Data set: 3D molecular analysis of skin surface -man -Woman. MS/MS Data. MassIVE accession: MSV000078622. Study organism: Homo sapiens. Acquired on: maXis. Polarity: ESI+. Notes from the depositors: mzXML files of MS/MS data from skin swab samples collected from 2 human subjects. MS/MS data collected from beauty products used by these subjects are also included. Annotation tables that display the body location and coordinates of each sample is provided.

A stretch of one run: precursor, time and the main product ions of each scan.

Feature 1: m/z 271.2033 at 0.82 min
m/z	Int.
142.041	9999
211.115	8979
118.994	8568
253.123	8568
229.117	7548
230.997	7548
158.960	7143
229.210	7143
151.173	6938
233.228	6528
218.029	5507
227.088	5307
159.960	4897
231.172	2245

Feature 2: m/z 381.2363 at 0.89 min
m/z	Int.
186.029	9999
276.936	9106
249.156	8568
275.115	8036
325.056	7856
191.010	7680
207.044	6962
218.861	6606
324.977	6606
336.167	6249
319.032	6069
215.101	5712
356.182	5537
341.227	5180
361.206	5000
319.000	4643
280.857	3034
379.229	1071
264.799	893

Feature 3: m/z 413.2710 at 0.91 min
m/z	Int.
413.272	9999
313.818	4799
243.973	4699
342.239	4699
393.860	4699
256.920	4199
388.186	4099
333.221	3798
352.175	3798
371.239	3798
282.029	3701
330.911	3701
411.342	3401
370.254	3200
411.209	2800
390.247	2600
395.311	2500
362.091	500

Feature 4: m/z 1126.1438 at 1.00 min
m/z	Int.
205.099	9999
461.978	5000
922.006	4643
941.898	4196
554.788	4106
790.979	4018
924.005	4018
920.205	3928
931.855	3840
120.984	3750
208.073	3750
118.063	3659
188.067	3571
450.866	3481
848.547	3481
872.150	3215
840.925	3125
735.198	2768
922.996	2500
789.962	1964
191.079	1786
943.933	1786

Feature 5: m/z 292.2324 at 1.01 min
m/z	Int.
160.132	9999
273.214	5024
142.120	4831
158.115	3479
275.227	2802
106.114	2319
127.042	2270
256.187	2270
140.117	2125
161.133	2125
248.956	2077
219.155	2029
235.049	2029
102.090	1981
254.194	1932
143.124	1883
209.157	1883
241.734	1883
254.893	1883
289.351	1787
209.119	1739
233.961	1739

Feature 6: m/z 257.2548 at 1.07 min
m/z	Int.
185.937	9999
242.028	8729
238.979	8567
195.071	7776
172.843	7141
182.986	6350
115.017	4601
239.143	4601
243.025	4442
153.122	3966
186.059	3651

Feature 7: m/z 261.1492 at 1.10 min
m/z	Int.
160.161	9999
139.982	9783
150.975	9783
143.109	9359
242.164	9359
259.122	9359
242.210	8719
196.921	7659
199.006	7659
239.040	5319
204.117	4468
219.017	3404

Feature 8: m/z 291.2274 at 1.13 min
m/z	Int.
160.132	9999
274.224	3147
274.260	2842
271.037	2690
199.068	2385
218.108	2234
98.095	2182
116.107	1929
199.945	1929
117.059	1878
142.123	1878
160.207	1827
161.142	1776
235.045	1776
273.217	1675
242.247	1625
251.044	1625
291.228	1625
227.034	1371
217.074	1218
188.182	914

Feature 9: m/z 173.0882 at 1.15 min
m/z	Int.
140.048	9999
132.007	7968
96.937	7652
114.115	6715
148.979	6563
110.977	6247
110.016	6094
158.003	5936
115.989	5155
153.967	4842
145.958	3436

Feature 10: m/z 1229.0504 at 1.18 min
m/z	Int.
556.723	9999
593.757	9822
1104.166	8891
930.745	8337
724.106	7965
1104.305	7411
937.696	6852
984.926	6112
989.427	5926
984.970	5186
985.295	4632
1119.992	4445
760.947	4262
1097.973	2593
536.920	2409
873.121	2409
1012.323	1668
526.263	926

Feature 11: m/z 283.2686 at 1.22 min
m/z	Int.
267.265	9999
123.118	9071
163.148	8334
121.103	8149
159.137	8149
227.077	7406
139.880	7221
153.128	7035
116.066	6664
221.075	6479
247.248	5742
247.035	3889
125.088	2407
239.045	926

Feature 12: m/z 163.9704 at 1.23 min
m/z	Int.
125.987	9999
144.065	4399
139.988	4299
152.973	4199
143.957	3999
114.971	3300
162.075	3000
134.093	2700

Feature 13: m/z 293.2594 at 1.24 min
m/z	Int.
160.134	9999
142.123	9159
273.218	5966
102.095	4874
201.065	4874
251.967	4369
79.922	4285
161.141	4033
275.235	4033
190.876	3780
264.080	3780
291.223	3698
161.058	3529
234.166	3444
236.912	3444
274.220	3444
269.047	3277
120.081	3108
180.790	3108
198.879	3024
266.111	3024
291.152	3024

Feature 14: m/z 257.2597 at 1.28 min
m/z	Int.
238.966	9999
201.187	7800
221.032	7458
178.946	6951
255.228	6780
237.065	6444
129.093	6273
183.915	6102
118.092	5931
130.005	5766
239.144	5595
136.896	4407
141.845	847

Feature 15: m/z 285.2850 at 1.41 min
m/z	Int.
125.097	9999
265.252	5790
205.192	5158
239.024	4105
205.106	3893
247.242	3789
229.028	3473
220.068	1999
241.847	1473
117.093	1368

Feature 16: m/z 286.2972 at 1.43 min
m/z	Int.
267.151	9999
283.228	8731
173.151	8002
199.092	8002
195.125	7821
159.137	7640
243.092	7640
209.187	7454
212.011	7092
244.945	6911
269.021	6911
239.024	6729
238.996	6548
267.900	6181
195.098	6000
215.052	6000
224.927	5638
266.258	5638
271.222	5638
238.010	4547
244.071	2728
107.089	2183

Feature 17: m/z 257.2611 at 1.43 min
m/z	Int.
194.129	9999
235.960	9062
185.922	8905
128.988	8437
121.086	7968
205.049	6874
153.128	6718
255.117	6562
226.161	6093
254.948	6093
239.150	5937
172.860	5624
238.222	5000
196.970	4843
237.215	4687
123.116	4062
163.138	1719

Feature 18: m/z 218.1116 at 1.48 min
m/z	Int.
112.989	9999
113.964	9781
165.093	9350
203.150	8695
176.931	7610
178.932	7173
105.949	6522
129.980	6303
177.016	6088
197.001	5870
115.963	2826
133.957	2826

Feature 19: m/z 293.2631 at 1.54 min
m/z	Int.
160.136	9999
291.086	8283
273.213	6071
275.231	4569
125.053	4213
166.089	3999
270.096	3857
136.082	3785
182.912	3785
253.023	3714
137.931	3500
142.119	3426
124.098	3355
235.013	3355
139.044	3284
138.079	3212
161.137	3141
273.248	3141
232.980	3070
235.163	3070
167.881	2999
123.038	2856

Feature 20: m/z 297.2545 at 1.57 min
m/z	Int.
257.248	9999
239.236	6811
200.031	4741
160.133	4482
265.972	4482
283.177	4397
145.005	4311
152.150	3964
262.898	3964
215.794	3879
280.242	3879
139.114	3706
80.000	3620
258.253	3620
186.911	3361
207.034	3361
235.059	3361
279.034	3361
248.956	3103
191.000	2585
198.887	2500
232.895	2500

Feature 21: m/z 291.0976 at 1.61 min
m/z	Int.
160.135	9999
174.901	8827
273.219	8680
140.101	7794
148.966	7794
274.054	7648
154.070	7208
165.051	7208
289.227	6911
142.125	6765
166.063	6472
286.711	6325
146.066	6179
289.101	6179
115.963	6029
144.095	6029
151.042	5882
156.099	5736
161.139	5736
231.025	5736
123.044	5589
248.087	5589

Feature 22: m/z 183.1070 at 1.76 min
m/z	Int.
141.959	9999
97.971	2412
181.081	2373
162.034	2062
155.084	1946
159.970	1828
163.117	1789
130.968	1750
112.957	1634
125.097	1595
142.957	1556
167.958	1517
97.934	1401
113.964	1401
133.028	1284
123.133	1167
139.964	1012

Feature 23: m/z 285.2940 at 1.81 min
m/z	Int.
265.255	9999
225.106	9859
283.154	9040
283.269	6435
138.160	6299
134.985	4930
229.122	4930
243.149	4930
242.049	4247
214.080	2876
283.048	1917
179.157	685

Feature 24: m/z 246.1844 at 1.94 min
m/z	Int.
119.088	9999
211.143	8332
206.934	8166
166.940	7166
186.942	7166
113.070	6833
187.092	6666
209.934	6333
178.920	5999
236.943	4833
115.072	3500
194.815	2166
189.130	1833

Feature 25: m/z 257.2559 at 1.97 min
m/z	Int.
140.058	9999
181.050	8798
166.062	8599
211.126	8201
239.158	8201
170.998	7601
121.105	7000
218.966	7000
145.951	6801
185.988	6801
239.945	6801
135.115	6598

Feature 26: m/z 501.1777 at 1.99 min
m/z	Int.
223.093	9999
376.268	9797
262.157	9600
484.951	8796
208.989	8200
499.261	7998
481.360	7599
423.167	7397
455.263	7397
430.810	6599
443.110	5798
473.183	5598
443.281	5000
278.938	4598
439.682	3198
382.893	1000

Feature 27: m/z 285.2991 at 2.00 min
m/z	Int.
212.856	9999
251.096	9342
194.005	8524
133.068	8195
133.085	8195
185.945	7541
223.099	6884
267.145	6884
212.017	6720
265.259	6559
283.041	6066
170.977	5737
242.966	5737
267.995	5573
283.160	5573
283.259	5084
180.924	4755
226.998	4755
248.242	4755
228.923	1967
276.912	1640
130.956	820

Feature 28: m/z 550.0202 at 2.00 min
m/z	Int.
526.986	9999
538.487	8236
539.005	6078
527.997	5292
333.961	5195
538.003	4804
451.996	4707
491.087	4707
115.967	4606
427.114	4509
302.908	4216
517.991	4118
486.574	3921
522.975	3823
471.492	3725
527.476	3628
508.987	3332
196.050	3235
443.273	3235
253.088	3137
486.485	3137
531.093	3137

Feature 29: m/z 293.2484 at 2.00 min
m/z	Int.
160.133	9999
293.245	9589
147.045	5781
139.042	4965
140.114	3674
123.045	3401
179.093	3332
235.051	3264
122.026	3130
144.056	3061
165.058	2993
173.807	2925
136.076	2856
151.041	2856
277.210	2856
119.049	2585
245.079	2585
97.032	2517
110.098	2517
140.037	2448
277.114	2380
227.955	2245

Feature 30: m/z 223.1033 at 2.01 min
m/z	Int.
141.957	9999
189.045	8105
221.085	7568
160.973	7296
186.882	7296
210.098	7162
183.948	7024
151.048	6755
158.065	6755
180.954	6621
177.859	6483
163.984	6349
177.012	6349
198.145	6349
149.095	6215
161.982	6215
177.099	6081
195.126	5809
206.943	5674
97.979	5000
142.964	5000
163.078	5000
